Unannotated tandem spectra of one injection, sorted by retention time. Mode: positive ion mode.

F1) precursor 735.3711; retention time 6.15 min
strong (>30%): 245.1280 217.1337 265.1542 509.2753 344.1959
medium (5-30%): 120.0807 166.0865 529.7596 701.3105 219.1480 246.1313 214.1181 329.1454 510.2771 247.1434 218.1367 504.2816 458.1889

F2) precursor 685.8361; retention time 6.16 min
strong (>30%): 245.1281 217.1332 120.0804 265.1538 166.0855 602.2394
medium (5-30%): 230.0767 509.2748 344.1958 219.1484 218.1363 480.2251 359.1186 129.1020 246.1310 263.1036 504.2832 240.1333

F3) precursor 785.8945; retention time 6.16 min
strong (>30%): 245.1285 217.1336 173.1284 509.2758 344.1967 265.1539 201.1234
medium (5-30%): 166.0865 120.0811 510.2779 246.1311 580.2859 219.1481 230.0772 218.1362 580.7852 247.1420 504.2793

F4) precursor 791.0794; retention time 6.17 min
strong (>30%): 217.1324 245.1280 173.1283 265.1533 166.0867 246.1304 509.2765 120.0813 136.0755 344.1980
medium (5-30%): 510.2826 345.1978 172.0713 218.1372 129.1026 247.1438 335.1340 201.1220

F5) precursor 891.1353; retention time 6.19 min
strong (>30%): 891.1317 129.1020 218.1497
medium (5-30%): 245.1277 120.0812 821.4897 491.2635 344.1968 217.1326 795.3751 795.8760 136.0756 201.1234 478.2994 868.9078 331.2331 271.0577 604.3488

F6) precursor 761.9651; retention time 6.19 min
strong (>30%): 268.1655 245.1854 155.0822 512.3434 86.0984 229.1171 173.1286 157.1345 381.2486 240.1720 353.2543
medium (5-30%): 625.8792 217.1319 640.3710 412.2895 120.0827 245.1270 358.1605

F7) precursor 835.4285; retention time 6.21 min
strong (>30%): 245.1279 509.2736 217.1328 344.1958 265.1536
medium (5-30%): 510.2769 201.1228 120.0806 246.1312 173.1280 166.0860 282.1808 316.2013 629.8181 218.1358 183.1123 247.1417 345.1986

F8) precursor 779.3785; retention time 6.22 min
strong (>30%): 245.1279 217.1328 173.1288 265.1560 201.1218 344.1945 509.2752 120.0818 246.1296
medium (5-30%): 166.0861 574.2640 510.2843 316.1536 345.2000 129.1026 86.0975 474.1805 247.1403

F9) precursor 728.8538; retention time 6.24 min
strong (>30%): 217.1315 245.1275 265.1538 120.0805 509.2722 344.1954
medium (5-30%): 166.0856 247.1454 688.2758 246.1301 218.1367 129.1010 316.1984 330.1342 523.7500 136.0769 219.1499 474.1770

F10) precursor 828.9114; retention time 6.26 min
strong (>30%): 245.1277 217.1327 509.2730 344.1956 265.1529 173.1278 201.1225
medium (5-30%): 183.1118 510.2795 246.1323 120.0820 166.0872 696.8424 233.1648 86.0969 282.1816 247.1426 623.2982

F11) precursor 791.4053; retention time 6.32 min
strong (>30%): 245.1266 217.1329 120.0804 166.0856 265.1523 344.1952 509.2772 129.1026 136.0756
medium (5-30%): 219.1479 504.2792 218.1353 263.1034 233.1635 510.2805 345.1986 246.1328 139.0873

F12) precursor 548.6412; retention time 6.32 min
strong (>30%): 120.0800 183.1144 118.0871 229.1151 215.1034 185.1636 129.1009 276.1295 455.7490 187.1087 212.0995
medium (5-30%): 326.1718 258.1069 84.0835 327.1757 121.0833 184.1173 86.0993

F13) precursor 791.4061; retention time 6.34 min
strong (>30%): 217.1322 120.0810 245.1269 166.0863 129.1015 136.0757 509.2777 265.1554 344.1946
medium (5-30%): 510.2766 218.1404 86.0979 84.0828 226.1151 345.1989 316.2029 246.1314 589.2735

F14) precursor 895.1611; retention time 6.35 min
strong (>30%): 895.1597 673.3865 227.1016
medium (5-30%): 199.1053 733.3124 603.2672 487.3167 772.4548 510.7235 546.2437 603.7690 246.0914 213.1585 501.7224 616.3637 326.1719 724.8062 824.4375

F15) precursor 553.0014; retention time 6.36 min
strong (>30%): 129.1017 226.1539 120.0807 470.3294 339.2383 398.2720
medium (5-30%): 263.1025 84.0808 511.3578 471.3347 340.2405 197.1661 271.2133 201.1246 173.1305 132.0993 412.2799 370.2837

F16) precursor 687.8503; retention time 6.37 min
strong (>30%): 301.1120 228.1335 129.1014 673.3915 159.0790 674.3886 246.0898 187.0730 200.1369 86.0994
medium (5-30%): 110.0718 414.1979 87.0556 487.3219 186.0894 358.0955 131.0813 375.1327

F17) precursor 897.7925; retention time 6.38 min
strong (>30%): 895.1599 895.4935 895.8235 227.1024 326.1693
medium (5-30%): 199.1078 894.8246 896.1570 673.3842 213.1610 185.1649 129.1020 120.0787 603.7722 546.2473 228.1290 136.0741 885.8146

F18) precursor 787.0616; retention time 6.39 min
strong (>30%): 245.1265 120.0809 166.0864 217.1327 129.1003 218.1391 136.0758 279.2310 344.2015 265.1548 509.2797 744.4113 199.1076
medium (5-30%): 266.1574 228.1385 373.1903 167.0871 785.4851

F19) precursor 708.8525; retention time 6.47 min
strong (>30%): 326.1706 229.1201 244.0915 120.0806 258.1068 183.1495 357.1730 276.1314 216.0999 440.2110 358.1409 375.1902 240.0937 183.1122
medium (5-30%): 325.1856 685.3863 247.1269 86.1000

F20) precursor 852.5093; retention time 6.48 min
strong (>30%): 852.5084
medium (5-30%): 136.0757 116.0728 370.1842 244.1264 120.0788
weak (<5%): 169.1347 185.0954 129.1031 147.0729 229.1236 157.0954 205.0934 228.1364 116.1065 850.4959 187.1411 110.0744

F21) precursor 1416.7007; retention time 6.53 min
strong (>30%): 1416.7017 782.3657 895.4464
medium (5-30%): 783.3712 1042.5204 1299.6252 896.4555 878.4313 666.2811 1059.5685 440.2094 568.2719 683.3010 1170.5729 244.0921 358.1358 326.1702 665.2867

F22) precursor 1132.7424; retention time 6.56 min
strong (>30%): 116.0709 185.1659 229.1544
medium (5-30%): 668.3237 120.0815 136.0752 213.1593 1132.7581 187.1429 781.4026 86.0993 163.0588 669.3248 1056.5336 215.1386 928.4883 635.3394 1092.9779

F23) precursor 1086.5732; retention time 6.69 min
strong (>30%): 229.1172 276.1332 570.2858 994.5199 375.1859 120.0804 247.1279 357.1751 258.1077 522.2546 895.4512 635.3380 995.5209 405.1754 1059.5732 425.2359 326.1696
medium (5-30%): 244.0915

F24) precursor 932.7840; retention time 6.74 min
strong (>30%): 660.3867 887.5141 759.4579 661.3882 185.1629 472.2011 490.2089 792.7805 129.1020
medium (5-30%): 849.3417 270.1066 603.3657 848.8204 760.4558 228.1353 86.0993 373.2729 343.1606

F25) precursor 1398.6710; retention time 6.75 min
strong (>30%): 1398.6790 887.5178 660.3958
medium (5-30%): 472.2061 343.1602 1395.6967 888.5319 242.1137 759.4518 1390.1764 454.1967 661.3970 462.2139 986.5903 608.3436 1138.4049 851.3095 1396.6906

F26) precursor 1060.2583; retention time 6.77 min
strong (>30%): 1060.2574
medium (5-30%): 227.1001 211.1420 1027.2225 183.1481 270.1823 383.2656 951.8334 1053.9082 326.1706 494.3336 1027.5701 1050.5754 171.1100 355.2666 185.1621 593.4015 86.0982

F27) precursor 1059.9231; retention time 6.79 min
strong (>30%): 1059.9229
medium (5-30%): 227.1022 183.1484 270.1790 86.0982 326.1701 211.1430 284.1977 383.2646 199.1066 989.1918 185.1640 171.1141
weak (<5%): 340.1854 1053.9219 381.2484 1054.5887 228.1029

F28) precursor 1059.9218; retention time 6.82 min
strong (>30%): 1059.9210
medium (5-30%): 270.1830 227.1021 183.1482 171.1139 185.1638 326.1680 383.2611 284.1928 211.1431 989.5380 1054.2479 212.0995
weak (<5%): 989.1973 199.1083 340.1891 355.2755 1022.5587

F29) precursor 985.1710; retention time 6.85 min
strong (>30%): 177.1026 116.0701 120.0809 205.0955 237.1231 229.1528
medium (5-30%): 187.1435 306.1436 147.1122 178.1035 136.0737 265.1163 86.0988 288.1353 980.7415 260.2007 129.1017 201.1222

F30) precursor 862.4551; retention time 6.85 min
strong (>30%): 862.4579
medium (5-30%): 136.0744
weak (<5%): 129.1016 120.0821 280.1732 860.1091 108.0707 736.3771 739.7479 185.1643 859.8293 134.0285 215.1469 121.0844 367.1309 298.1617 153.0935 314.1433

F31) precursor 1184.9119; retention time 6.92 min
strong (>30%): 660.3906 887.5195 986.5889 655.3384 759.4609 1099.6709 888.5297 260.1963 661.3929 542.2594 471.2165 147.1131
medium (5-30%): 987.5961 756.3870 603.3619 760.4642 228.1342 474.3261

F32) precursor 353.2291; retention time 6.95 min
strong (>30%): 353.2254
medium (5-30%): 334.2209 81.0930 230.1427 156.1443 187.1212 225.0051 119.0884 155.1100 277.0301 128.0721 164.9895 167.0826 145.0277 247.1011 163.0403 232.9448 199.9486

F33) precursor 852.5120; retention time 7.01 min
strong (>30%): 852.5087
medium (5-30%): 86.0978 129.1039 187.1489 235.1228 138.1385 110.0682 372.2497 451.7483 711.4745 839.7857 659.4883 155.0753 659.3964 828.2668 231.1488 258.1488 729.9325

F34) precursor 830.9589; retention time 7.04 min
strong (>30%): 120.0805 177.1033 237.1242 234.1412
medium (5-30%): 116.0710 86.0987 178.1053 205.0970 229.1567 187.1433 129.1032 84.0853 102.0617 251.1017 143.1163 176.1034 442.2728 171.1137

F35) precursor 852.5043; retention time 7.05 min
strong (>30%): 852.5059
medium (5-30%): 850.5110 136.0732 199.0695 113.1095 116.0666 334.0574 825.3795 127.0503 110.0724 187.1593 546.3129 576.7809 191.1270 233.0389 617.8078 362.2287 107.0519

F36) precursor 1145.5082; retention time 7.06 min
strong (>30%): 185.1646 213.1582 116.0668
medium (5-30%): 186.1689 229.1541 230.1535 136.0755 87.0995 130.0734 425.1528 1113.1384 1091.2755 114.9716 214.1582 1063.8563 157.1711 1116.7435 381.8280

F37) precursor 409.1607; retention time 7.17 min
strong (>30%): 409.1601
medium (5-30%): 92.0565 171.0668 130.0463 406.1849 106.0750 143.0611 175.0820 110.0745 216.8546 93.0723 188.0254 225.1514 268.1278 129.1387 129.1048 155.1373 206.0735

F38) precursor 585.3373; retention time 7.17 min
strong (>30%): 216.1219 371.2165 202.1068 123.1165 585.3358
medium (5-30%): 324.2140 372.2233 102.0940 558.0170 409.1597 124.1200 162.0790 325.2213 217.1283 397.2356 159.0650 331.1891 102.0530

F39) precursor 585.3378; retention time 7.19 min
strong (>30%): 216.1227
medium (5-30%): 159.0651 585.3373 371.2129 123.1178 217.1261 176.0889 324.2131 202.1069 81.0698 115.0376 409.1561
weak (<5%): 170.1182 242.1349 558.0056 110.0766 102.0680 113.0588

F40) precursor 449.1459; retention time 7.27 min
strong (>30%): 337.0231 393.0845
medium (5-30%): 338.0209 163.0145 175.0152 141.0779 195.1388 83.0518 395.0959 151.0149 222.2576 394.0834 168.0581 237.1185 181.0488 181.0254 189.0115 147.1156

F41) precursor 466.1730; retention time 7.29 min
strong (>30%): 393.0850 337.0199
medium (5-30%): 338.0232 140.0166 394.0817 153.0663 136.0733 83.0546 112.0862 130.0689 395.0931 136.9305 158.0983 212.9980 177.0156 429.1248 119.0450 151.0141

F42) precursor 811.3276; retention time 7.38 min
strong (>30%): 425.1447 409.1607 410.1617 426.1498
medium (5-30%): 427.1404 411.1696
weak (<5%): 120.0805 428.1528 424.6933

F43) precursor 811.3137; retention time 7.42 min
strong (>30%): 425.1348
medium (5-30%): 426.1385 427.1353 409.1598
weak (<5%): 410.1634

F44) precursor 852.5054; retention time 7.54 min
strong (>30%): 852.5075
medium (5-30%): 211.1470 86.1009 116.0728 110.1120 559.2995 91.0595 574.4767 283.0234 450.0887 237.1178 147.0492 477.8688 120.0808 139.9931 637.0015 342.2069 622.0349

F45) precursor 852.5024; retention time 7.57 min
strong (>30%): 852.5118
medium (5-30%): 575.5073 181.0701 129.1039 183.1173 215.1347 201.0380 718.3534 840.3672 213.1285 87.0982 242.0883 472.7492 245.0393 371.2297 147.0770 183.1617 210.1607

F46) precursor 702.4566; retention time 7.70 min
strong (>30%): 316.2840
medium (5-30%): 317.2855 298.2726 280.2641 299.2742
weak (<5%): 318.2934 262.2515 120.0824 281.2651 282.2737 86.1028 329.1957 622.0457 95.0887 131.0163 338.1854 493.8965 661.3431

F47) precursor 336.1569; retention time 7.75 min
strong (>30%): 136.0525 124.1120 138.0490
medium (5-30%): 125.1166 123.1161 107.0848 296.1464 98.0929 134.1021 162.0651 141.1057 145.0465 172.1189 186.0863 169.0519 124.1381 193.0228 242.1425

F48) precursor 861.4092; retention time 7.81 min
strong (>30%): 861.4086
medium (5-30%): 262.2195 261.2192 859.4904 121.0886 337.2594 203.0759 226.1159 273.1255 668.9476 721.4531 456.3195 116.0743 858.9600 200.0413 430.3078 171.1134 214.1207

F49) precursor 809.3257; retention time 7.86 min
strong (>30%): 423.1403 425.1462
medium (5-30%): 424.1437 409.1751 86.0968 331.1259 426.1479 170.0954 169.0649 77.0114
weak (<5%): 112.0904 227.1876 157.1347 97.1010 218.1535 244.0931 120.0822 185.0435

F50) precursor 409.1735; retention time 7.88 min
strong (>30%): 409.1756
medium (5-30%): 119.0508 359.2434 120.0582 197.9854 177.0157 107.0890 149.0392 133.9709 119.9863 368.1486 373.9973 130.0576 316.9865 393.3444 138.9881 314.1432 211.1276

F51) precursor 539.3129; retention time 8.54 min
strong (>30%): 483.2454 104.1077
medium (5-30%): 146.9833 136.0778 484.2554 119.0501 439.2158 231.1055 84.0829 307.1098 537.2983 337.2698 185.0596 330.1178 65.8918 103.0556 220.9847 131.0867

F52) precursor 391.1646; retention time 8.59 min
strong (>30%): 391.1636
medium (5-30%): 149.0221 184.0198 131.0048 87.0110 164.9996 186.0429 160.9157 130.0870 146.0732 303.0085 389.2594 221.0676 178.1284 347.0496 167.0749 195.0030 238.9614

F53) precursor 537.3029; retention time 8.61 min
strong (>30%): 537.3023
medium (5-30%): 101.0730 411.0906 127.9932 312.9670 157.1097 241.1363 120.0973 210.1693 84.0597 355.9626 467.2402 473.3156 196.0094 314.9328 357.0363 226.1204 159.9712

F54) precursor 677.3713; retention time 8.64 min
strong (>30%): 677.3759 129.1036 515.3153
medium (5-30%): 568.9805 441.1985 607.8254 380.9271 382.0767 196.1180 333.1311 235.0098 241.1301 530.4561 463.2517 317.1775 341.1005 613.2788 158.0982

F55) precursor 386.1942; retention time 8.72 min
strong (>30%): 105.0711 121.0653 93.0686
medium (5-30%): 105.0961 119.0448 85.0307 77.0393 119.0818 135.0846 129.0534 250.1198 122.0650 180.9603 109.0608 91.0556 110.0743 116.0421 312.7663

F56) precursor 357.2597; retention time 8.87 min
strong (>30%): 357.2600
medium (5-30%): 163.0357 230.8736 97.0657 145.0608 339.2267 195.1335 107.0848 193.0946 122.9776 115.9651 131.1186 175.1055 95.0817 218.9971 109.0671 152.0226 207.1364

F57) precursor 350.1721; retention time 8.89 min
strong (>30%): 136.0510 124.1123
medium (5-30%): 138.0472 137.0553 125.1170 196.0176 99.0483 137.0910 139.0464 96.0204 197.0071 210.1047 97.0969 97.0656 83.0727 150.0919 156.1391 164.9918

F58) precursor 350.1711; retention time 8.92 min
strong (>30%): 136.0518 124.1108
medium (5-30%): 138.0486 125.1218 137.0653 158.9391 191.0414 136.9257 164.0659 123.1208 182.9046 138.1036 185.8962 321.6974 256.1600 81.0929 107.0846 110.0743

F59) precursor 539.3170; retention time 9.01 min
strong (>30%): 539.3195
medium (5-30%): 358.1641 441.2528 169.1372 213.1430 200.1172 258.2125 213.0762 262.1477 270.9380 119.0515 207.1507 494.8466 167.0740 210.1127 297.8493 299.1100 168.0967

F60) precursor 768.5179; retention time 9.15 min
strong (>30%): 768.5168
medium (5-30%): 693.9644 132.9853 463.9667 316.1796 636.3691 601.8644 107.0868 652.0182 741.4514 147.0528 423.1976 622.0187 204.0573 295.0865 765.0910 209.0984 239.1550

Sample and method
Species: Solanum tuberosum
Mass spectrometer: maXis Impact
Preparation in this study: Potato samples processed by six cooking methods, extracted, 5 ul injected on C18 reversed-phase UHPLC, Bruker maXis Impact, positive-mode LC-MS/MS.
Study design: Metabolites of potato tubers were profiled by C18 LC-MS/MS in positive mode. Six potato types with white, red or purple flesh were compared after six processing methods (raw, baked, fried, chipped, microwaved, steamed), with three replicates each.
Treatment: Baked
Method: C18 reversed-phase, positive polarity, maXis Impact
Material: potato tuber
Flesh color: Red
Strain: Mountain Rose
Title: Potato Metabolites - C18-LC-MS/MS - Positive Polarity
